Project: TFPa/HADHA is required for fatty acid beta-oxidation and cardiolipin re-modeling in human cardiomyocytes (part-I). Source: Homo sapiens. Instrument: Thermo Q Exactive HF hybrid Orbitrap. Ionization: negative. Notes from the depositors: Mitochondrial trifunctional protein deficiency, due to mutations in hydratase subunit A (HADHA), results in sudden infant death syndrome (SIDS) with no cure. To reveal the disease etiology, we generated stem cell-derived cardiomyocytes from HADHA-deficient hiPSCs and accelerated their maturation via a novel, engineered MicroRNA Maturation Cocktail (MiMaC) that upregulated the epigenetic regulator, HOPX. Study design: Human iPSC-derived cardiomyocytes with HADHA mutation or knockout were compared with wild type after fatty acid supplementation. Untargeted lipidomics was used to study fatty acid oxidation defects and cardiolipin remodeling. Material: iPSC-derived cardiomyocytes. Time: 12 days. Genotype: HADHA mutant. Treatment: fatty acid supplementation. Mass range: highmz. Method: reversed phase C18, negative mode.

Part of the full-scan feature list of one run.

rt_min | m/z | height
4.65 | 1791.381 | 2.3e4
4.65 | 1858.427 | 3.8e4
4.65 | 1848.414 | 3.0e4
4.65 | 1444.100 | 3.0e4
4.65 | 1867.409 | 2.3e4
4.66 | 1505.126 | 1.3e5
4.66 | 1614.133 | 6.1e4
4.66 | 1623.197 | 4.1e4
4.66 | 1483.164 | 3.0e4
4.66 | 1450.619 | 3.2e4
4.66 | 1569.156 | 2.3e4
4.67 | 1543.148 | 1.8e5
4.67 | 1473.114 | 1.6e5
4.67 | 1295.820 | 1.4e5
4.67 | 1497.106 | 1.2e5
4.67 | 1837.892 | 9.6e4
4.67 | 1511.139 | 9.6e4
4.67 | 1486.112 | 8.9e4
4.67 | 1851.406 | 8.7e4
4.67 | 1530.138 | 6.8e4
4.67 | 1565.119 | 6.7e4
4.67 | 1498.611 | 6.0e4
4.67 | 1672.138 | 5.3e4
4.67 | 1269.806 | 4.1e4
4.67 | 1525.131 | 4.1e4
4.67 | 1862.401 | 3.4e4
4.67 | 1853.898 | 3.1e4
4.67 | 1608.124 | 2.8e4
4.67 | 1483.615 | 2.5e4
4.67 | 1502.108 | 2.4e4
4.67 | 1874.899 | 2.3e4
4.67 | 1833.407 | 2.3e4
4.68 | 1567.148 | 9.1e4
4.68 | 1561.090 | 8.0e4
4.68 | 1554.135 | 4.9e4
4.68 | 1511.617 | 4.7e4
4.68 | 1362.081 | 3.7e4
4.68 | 1776.134 | 3.7e4
4.68 | 1537.094 | 1.5e5
4.68 | 1701.115 | 1.5e5
4.68 | 1725.113 | 8.1e4
4.68 | 1669.127 | 6.3e4
4.68 | 1564.110 | 6.0e4
4.68 | 1612.084 | 3.8e4
4.68 | 1693.129 | 3.6e4
4.68 | 1699.088 | 3.3e4
4.68 | 1536.078 | 3.3e4
4.68 | 1889.895 | 2.9e4
4.68 | 1637.115 | 2.4e4
4.68 | 1668.123 | 2.2e4
4.69 | 1643.111 | 1.7e5
4.69 | 1600.075 | 1.0e5
4.69 | 1624.073 | 9.6e4
4.69 | 1642.105 | 9.1e4
4.69 | 1674.084 | 7.7e4
4.69 | 1588.081 | 7.5e4
4.69 | 1648.066 | 6.4e4
4.69 | 1582.103 | 4.9e4
4.69 | 1462.115 | 4.4e4
4.69 | 1598.120 | 4.3e4
4.69 | 1275.796 | 3.9e4
4.69 | 1580.104 | 2.9e4
4.69 | 1632.104 | 2.6e4
4.69 | 1423.064 | 2.5e4
4.69 | 1723.096 | 2.5e4
4.69 | 1453.097 | 1.3e5
4.69 | 1556.093 | 8.9e4
4.69 | 1614.071 | 7.2e4
4.69 | 1493.057 | 6.4e4
4.69 | 1574.066 | 5.1e4
4.69 | 1606.112 | 4.8e4
4.69 | 1599.074 | 2.3e4
4.70 | 1496.058 | 4.6e4
4.70 | 1506.077 | 1.9e5
4.70 | 1270.758 | 7.6e4
4.70 | 1254.766 | 3.5e4
4.70 | 1227.749 | 3.2e4
4.70 | 1366.046 | 3.0e4
4.70 | 1964.314 | 2.9e4
4.70 | 1444.041 | 2.6e4
4.71 | 1446.033 | 6.2e4
4.72 | 1913.295 | 1.9e5
4.72 | 1461.007 | 1.2e5
4.72 | 1485.011 | 8.7e4
4.72 | 1426.028 | 8.5e4
4.72 | 1603.115 | 8.0e4
4.72 | 1243.742 | 7.3e4
4.72 | 1511.021 | 5.8e4
4.72 | 1561.051 | 5.0e4
4.72 | 1535.023 | 4.7e4
4.72 | 1848.353 | 3.8e4
4.72 | 1963.310 | 3.3e4
4.72 | 1425.941 | 2.8e4
4.72 | 1728.696 | 2.6e4
4.72 | 1509.004 | 2.6e4
4.72 | 1990.333 | 2.2e4
4.72 | 1365.432 | 2.2e4
4.72 | 1843.847 | 1.5e5
4.72 | 1691.689 | 4.8e4
4.72 | 1332.414 | 3.7e4
4.72 | 1718.202 | 2.8e4
4.72 | 1389.940 | 2.3e4
4.73 | 1338.923 | 7.5e4
4.73 | 1704.708 | 4.7e4
4.73 | 1846.852 | 3.7e4
4.73 | 1716.713 | 3.3e4
4.73 | 1685.685 | 3.1e4
4.74 | 1469.582 | 1.4e5
4.74 | 1856.353 | 1.4e5
4.74 | 1352.431 | 9.2e4
4.74 | 1727.180 | 6.0e4
4.74 | 1727.685 | 5.6e4
4.74 | 1834.866 | 5.5e4
4.74 | 1803.838 | 4.9e4
4.74 | 1849.348 | 4.5e4
4.74 | 1896.367 | 4.4e4
4.74 | 1395.430 | 4.3e4
4.74 | 1821.845 | 4.3e4
4.74 | 1351.451 | 4.3e4
4.74 | 1862.363 | 4.0e4
4.74 | 1857.860 | 4.0e4
4.74 | 1835.366 | 3.8e4
4.74 | 1542.581 | 2.5e4
4.74 | 1852.366 | 1.9e5
4.74 | 1516.053 | 1.8e5
4.74 | 1852.864 | 1.8e5
4.74 | 1490.090 | 1.7e5
4.74 | 1499.599 | 1.7e5
4.74 | 1537.094 | 1.7e5
4.74 | 1514.598 | 1.5e5
4.74 | 1587.110 | 1.4e5
4.74 | 1538.037 | 1.4e5
4.74 | 1481.592 | 9.4e4
4.74 | 1844.351 | 8.9e4
4.74 | 1353.004 | 8.3e4
4.74 | 1523.617 | 7.4e4
4.74 | 1838.880 | 7.2e4
4.74 | 1462.088 | 7.0e4
4.74 | 1814.860 | 6.9e4
4.74 | 1498.606 | 6.8e4
4.74 | 1826.872 | 6.6e4
4.74 | 1271.878 | 6.5e4
4.74 | 1451.068 | 6.4e4
4.74 | 1902.874 | 6.0e4
4.74 | 1386.916 | 5.6e4
4.74 | 1468.593 | 5.1e4
4.74 | 1352.923 | 5.1e4
4.74 | 1739.192 | 4.8e4
4.74 | 1373.912 | 4.8e4
4.74 | 1480.601 | 4.7e4
4.74 | 1449.580 | 4.6e4
4.74 | 1392.002 | 4.5e4
4.74 | 1506.594 | 4.4e4
4.74 | 1493.600 | 4.0e4
4.74 | 1888.375 | 3.7e4
4.74 | 1883.866 | 3.6e4
4.75 | 1526.104 | 1.9e5
4.75 | 1389.042 | 1.9e5
4.75 | 1590.071 | 1.8e5
4.75 | 1514.042 | 1.6e5
4.75 | 1526.609 | 1.5e5
4.75 | 1379.015 | 1.5e5
4.75 | 1538.047 | 1.5e5
4.75 | 1539.615 | 1.4e5
4.75 | 1939.310 | 1.3e5
4.75 | 1363.028 | 1.3e5
4.75 | 1555.120 | 1.2e5
4.75 | 1904.875 | 1.2e5
4.75 | 1561.101 | 1.2e5
4.75 | 1616.079 | 1.2e5
4.75 | 1644.118 | 1.1e5
4.75 | 1428.048 | 1.1e5
4.75 | 1610.093 | 1.1e5
4.75 | 1510.612 | 1.1e5
4.75 | 1550.085 | 1.0e5
4.75 | 1528.601 | 9.5e4
4.75 | 1640.083 | 9.2e4
4.75 | 1532.094 | 9.2e4
4.75 | 1486.096 | 7.6e4
4.75 | 1666.101 | 7.4e4
4.75 | 1917.378 | 7.4e4
4.75 | 1929.881 | 6.8e4
4.75 | 1553.605 | 6.7e4
4.75 | 1450.839 | 6.5e4
4.75 | 1576.091 | 6.3e4
4.75 | 1915.886 | 6.2e4
4.75 | 1844.852 | 5.9e4
4.75 | 1870.365 | 5.9e4
4.75 | 1706.199 | 5.8e4
4.75 | 1579.092 | 5.4e4
4.75 | 1537.617 | 5.3e4
4.75 | 1928.375 | 5.2e4
4.75 | 1870.869 | 5.2e4
4.75 | 1740.693 | 5.1e4
4.75 | 1850.863 | 4.9e4
4.75 | 1221.743 | 4.8e4
4.75 | 1205.753 | 4.7e4
4.75 | 1550.619 | 4.7e4
4.75 | 1889.880 | 4.4e4
4.75 | 1901.369 | 4.4e4
4.75 | 1518.608 | 4.3e4
4.75 | 1942.879 | 4.1e4
4.75 | 1634.103 | 3.9e4
4.75 | 1629.135 | 3.7e4
4.75 | 1752.198 | 3.5e4
4.75 | 1509.606 | 3.2e4
4.75 | 1944.376 | 4.4e4
4.75 | 1376.052 | 3.5e4
4.76 | 1483.084 | 1.4e5
4.76 | 1856.855 | 1.0e5
4.76 | 1223.760 | 7.7e4
4.76 | 1330.266 | 7.1e4
4.76 | 1965.329 | 5.2e4
4.76 | 1956.392 | 3.3e4
4.76 | 1933.385 | 3.2e4
4.76 | 1956.881 | 3.1e4
4.76 | 1415.828 | 2.9e4
4.76 | 1377.940 | 2.3e4
4.76 | 1487.027 | 1.1e5
4.76 | 1394.986 | 4.1e4
4.76 | 1418.025 | 4.0e4
4.76 | 1321.954 | 3.8e4
4.76 | 1332.268 | 3.3e4
4.77 | 1511.024 | 2.7e4
4.77 | 1921.382 | 2.5e4
4.77 | 1397.985 | 2.4e4
4.77 | 1766.709 | 2.2e4
4.77 | 1869.862 | 7.6e4
4.77 | 1520.152 | 6.4e4
4.77 | 1347.967 | 5.5e4
4.77 | 1882.866 | 4.1e4
4.77 | 1485.004 | 3.0e4
4.77 | 1405.028 | 1.9e5
4.77 | 1474.038 | 3.5e4
4.77 | 1286.756 | 3.2e4
4.78 | 1390.952 | 3.1e4
4.78 | 1635.139 | 3.0e4
4.78 | 1991.342 | 1.2e5
4.78 | 1499.069 | 9.0e4
4.78 | 1565.062 | 7.2e4
4.78 | 1588.063 | 6.3e4
4.78 | 1676.097 | 4.4e4
4.78 | 1536.031 | 4.3e4
4.78 | 1392.455 | 2.6e4
4.78 | 1725.109 | 4.9e4
4.78 | 1616.152 | 3.8e4
4.78 | 1719.144 | 3.3e4
4.78 | 1493.054 | 3.1e4
4.78 | 1700.093 | 3.0e4
4.78 | 1663.123 | 2.3e4
4.79 | 1745.156 | 3.5e4
4.79 | 1687.104 | 3.1e4
4.79 | 1604.116 | 7.6e4
4.79 | 1721.158 | 6.0e4
4.79 | 1828.166 | 5.9e4
4.79 | 1677.104 | 4.6e4
4.79 | 1675.089 | 3.6e4
4.79 | 1577.083 | 2.7e4
4.79 | 1341.803 | 2.3e4
4.80 | 1727.128 | 1.7e5
4.80 | 1562.048 | 1.7e5
4.80 | 1479.061 | 1.2e5
4.80 | 1444.040 | 7.8e4
4.80 | 1612.065 | 7.6e4
4.80 | 1726.117 | 7.5e4
4.80 | 1652.085 | 6.8e4
4.80 | 1589.069 | 5.6e4
4.80 | 1636.083 | 5.2e4
4.80 | 1391.953 | 4.2e4
4.80 | 1586.141 | 3.1e4
4.80 | 1798.117 | 2.9e4
4.80 | 1531.083 | 2.5e4
4.80 | 1554.093 | 2.4e4
4.81 | 1452.042 | 1.3e5
4.81 | 1455.045 | 1.2e5
4.81 | 1751.124 | 4.9e4
4.81 | 1254.765 | 3.8e4
4.82 | 1654.120 | 5.8e4
4.82 | 1690.123 | 4.1e4
4.83 | 1227.749 | 3.1e4
4.83 | 1440.970 | 2.8e4
4.83 | 1705.141 | 8.9e4
4.83 | 1623.343 | 2.9e4
4.83 | 1578.119 | 2.2e4
4.83 | 1531.142 | 6.0e4
4.84 | 1968.890 | 5.0e4
4.84 | 1622.340 | 2.9e4
4.84 | 1707.151 | 2.6e4
4.84 | 1621.931 | 2.5e4
4.84 | 1624.395 | 2.4e4
4.85 | 1495.145 | 1.2e5
4.85 | 1704.138 | 9.3e4
4.85 | 1591.116 | 7.6e4
4.85 | 1543.153 | 7.6e4
4.85 | 1593.102 | 6.6e4
4.85 | 1943.400 | 5.7e4
4.85 | 1566.115 | 5.4e4
4.85 | 1621.882 | 3.8e4
4.85 | 1931.385 | 3.5e4
4.85 | 1930.889 | 3.2e4
4.85 | 1528.621 | 3.2e4
4.85 | 1593.627 | 2.7e4
4.85 | 1578.616 | 2.7e4
4.85 | 1628.154 | 2.5e4
4.85 | 1540.618 | 2.3e4
4.85 | 1955.890 | 2.3e4
4.85 | 1905.895 | 2.5e4
4.86 | 1994.903 | 4.0e4
4.86 | 1931.887 | 1.2e5
4.86 | 1642.106 | 5.4e4
4.86 | 1604.626 | 2.5e4
4.86 | 1906.388 | 2.3e4
4.87 | 1945.391 | 1.8e5
4.87 | 1541.142 | 9.1e4
4.87 | 1908.384 | 7.3e4
4.87 | 1893.890 | 2.3e4
4.88 | 1946.396 | 1.8e5
4.88 | 1538.127 | 1.5e5
4.88 | 1920.888 | 1.3e5
4.88 | 1510.099 | 9.4e4
4.88 | 1678.126 | 7.9e4
4.88 | 1526.118 | 6.0e4
4.88 | 1894.880 | 3.3e4
4.88 | 1629.088 | 3.2e4
4.89 | 1545.082 | 1.6e5
4.89 | 1920.385 | 1.2e5
4.89 | 1602.150 | 1.0e5
4.89 | 1996.409 | 9.1e4
4.89 | 1490.124 | 7.8e4
4.89 | 1703.129 | 4.5e4
4.89 | 1488.094 | 4.4e4
4.89 | 1531.074 | 3.5e4
4.89 | 1209.785 | 3.1e4
4.89 | 1730.150 | 2.3e4
4.89 | 1565.141 | 2.3e4
4.89 | 1666.123 | 2.1e4
4.90 | 1971.905 | 1.5e5
4.90 | 1554.089 | 1.3e5
4.90 | 1566.159 | 7.5e4
4.90 | 1588.138 | 2.9e4
4.90 | 1996.913 | 9.1e4
4.90 | 1756.166 | 2.2e4
4.91 | 1947.401 | 1.8e5
4.91 | 1985.416 | 1.5e5
4.91 | 1972.409 | 1.3e5
4.91 | 1972.912 | 1.1e5
4.91 | 1285.815 | 6.1e4
4.91 | 1516.146 | 5.9e4
4.91 | 1605.636 | 2.5e4
4.91 | 1984.914 | 1.8e5
4.91 | 1446.063 | 9.8e4
4.91 | 1706.154 | 7.5e4
4.91 | 1643.127 | 4.4e4
4.91 | 1692.142 | 3.2e4
4.91 | 1625.409 | 2.4e4
4.91 | 1623.898 | 2.2e4
4.92 | 1580.628 | 3.0e4
4.92 | 1583.172 | 2.5e4
4.93 | 1921.390 | 1.4e5
4.93 | 1947.904 | 1.0e5
4.93 | 1700.185 | 3.3e4
4.93 | 1431.043 | 3.2e4
4.93 | 1883.876 | 2.3e4
4.94 | 1533.165 | 8.4e4
4.94 | 1896.384 | 7.3e4
4.94 | 1896.886 | 7.1e4
4.94 | 1555.619 | 4.5e4
4.94 | 1519.150 | 2.3e4
4.94 | 1908.889 | 1.6e5
4.94 | 1656.140 | 7.7e4
4.94 | 1913.903 | 2.4e4
4.95 | 1530.610 | 4.3e4
4.95 | 1511.113 | 3.5e4
4.95 | 1324.039 | 3.0e4
4.95 | 1603.078 | 2.4e4
4.95 | 1546.339 | 2.4e4
4.96 | 1506.125 | 4.3e4
4.97 | 1568.089 | 1.3e5
4.97 | 1628.106 | 1.1e5
4.97 | 1923.398 | 8.3e4
4.97 | 1399.937 | 5.2e4
4.97 | 1923.902 | 4.2e4
4.97 | 1478.023 | 2.0e5
4.97 | 1614.106 | 6.5e4
4.97 | 1654.119 | 4.8e4
4.97 | 1792.733 | 3.0e4
4.97 | 1680.135 | 2.6e4
4.97 | 1993.286 | 2.3e4
4.97 | 1467.118 | 2.2e4
4.98 | 1589.095 | 1.9e5
4.98 | 1586.137 | 1.8e5
4.98 | 1450.024 | 1.0e5
4.98 | 1449.103 | 9.0e4
4.98 | 1563.076 | 8.9e4
4.98 | 1464.035 | 8.8e4
4.98 | 1500.300 | 6.5e4
4.98 | 1299.778 | 6.3e4
4.98 | 1398.002 | 6.2e4
4.98 | 1499.848 | 5.2e4
4.98 | 1362.935 | 4.4e4
